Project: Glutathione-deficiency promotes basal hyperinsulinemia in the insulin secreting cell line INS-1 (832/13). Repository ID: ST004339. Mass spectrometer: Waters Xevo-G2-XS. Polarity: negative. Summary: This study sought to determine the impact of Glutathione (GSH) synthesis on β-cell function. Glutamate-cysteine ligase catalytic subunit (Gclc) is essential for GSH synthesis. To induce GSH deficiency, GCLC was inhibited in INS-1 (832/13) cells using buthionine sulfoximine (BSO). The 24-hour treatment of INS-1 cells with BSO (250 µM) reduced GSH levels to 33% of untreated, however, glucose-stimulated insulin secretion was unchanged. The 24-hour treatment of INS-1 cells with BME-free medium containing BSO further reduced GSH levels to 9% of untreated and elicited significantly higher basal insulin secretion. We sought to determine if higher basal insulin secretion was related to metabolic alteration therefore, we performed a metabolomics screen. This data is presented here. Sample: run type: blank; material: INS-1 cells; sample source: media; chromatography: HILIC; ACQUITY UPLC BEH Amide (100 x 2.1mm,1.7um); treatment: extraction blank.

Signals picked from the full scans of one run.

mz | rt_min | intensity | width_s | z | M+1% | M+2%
285.020 | 7.17 | 5.7e3 | 13 | - | - | -
547.755 | 7.17 | 5.5e3 | 3 | 1 | 32 | -
177.815 | 7.17 | 5.3e3 | 3 | - | - | -
618.782 | 7.17 | 3.7e3 | 4 | - | - | -
216.928 | 7.17 | 4.3e4 | 7 | - | - | -
358.825 | 7.17 | 2.7e4 | 4 | 1 | 10 | -
279.950 | 7.17 | 1.8e4 | 5 | - | - | -
320.905 | 7.17 | 1.5e4 | 5 | - | - | -
362.951 | 7.17 | 4.8e3 | 6 | 1 | 17 | -
196.949 | 7.17 | 4.4e3 | 3 | - | - | -
407.811 | 7.18 | 7.5e3 | 5 | 2 | 26 | -
317.368 | 7.18 | 6.4e3 | 4 | 1 | 13 | -
255.912 | 7.18 | 5.8e3 | 30 | - | - | -
261.938 | 7.18 | 4.1e3 | 4 | - | - | -
537.763 | 7.18 | 3.8e3 | 3 | - | - | -
497.166 | 7.19 | 4.8e3 | 15 | 1 | 31 | -
187.107 | 7.19 | 1.1e4 | 5 | 1 | 12 | -
346.850 | 7.19 | 4.4e3 | 6 | 1 | 23 | -
405.126 | 7.20 | 8.8e3 | 4 | 1 | 16 | -
276.886 | 7.20 | 4.2e3 | 3 | - | - | -
256.903 | 7.21 | 7.4e3 | 3 | - | - | -
555.056 | 7.21 | 1.4e4 | 3 | 1 | 19 | 8
531.108 | 7.22 | 6.1e3 | 3 | - | - | -
553.092 | 7.23 | 1.1e4 | 4 | - | - | -
455.114 | 7.23 | 9.4e3 | 4 | 1 | 19 | -
216.115 | 7.23 | 7.1e3 | 4 | - | - | -
359.123 | 7.24 | 6.0e3 | 3 | 1 | 22 | -
225.006 | 7.25 | 4.7e3 | 3 | - | - | -
329.029 | 7.26 | 5.2e3 | 3 | - | - | -
239.895 | 7.26 | 5.1e3 | 8 | - | - | -
420.197 | 7.26 | 4.7e3 | 3 | - | - | -
268.900 | 7.26 | 7.1e3 | 4 | - | - | -
79.956 | 7.27 | 4.0e3 | 19 | - | - | -
325.035 | 7.28 | 1.8e4 | 3 | 1 | 13 | 8
245.124 | 7.28 | 3.8e3 | 6 | - | - | -
469.202 | 7.29 | 1.0e4 | 3 | 1 | 19 | -
357.078 | 7.29 | 1.3e4 | 3 | 1 | 18 | -
151.983 | 7.30 | 1.8e4 | 3 | 1 | 8 | 11
381.024 | 7.30 | 1.5e4 | 4 | 1 | 19 | -
423.050 | 7.30 | 1.3e4 | 3 | 1 | 19 | -
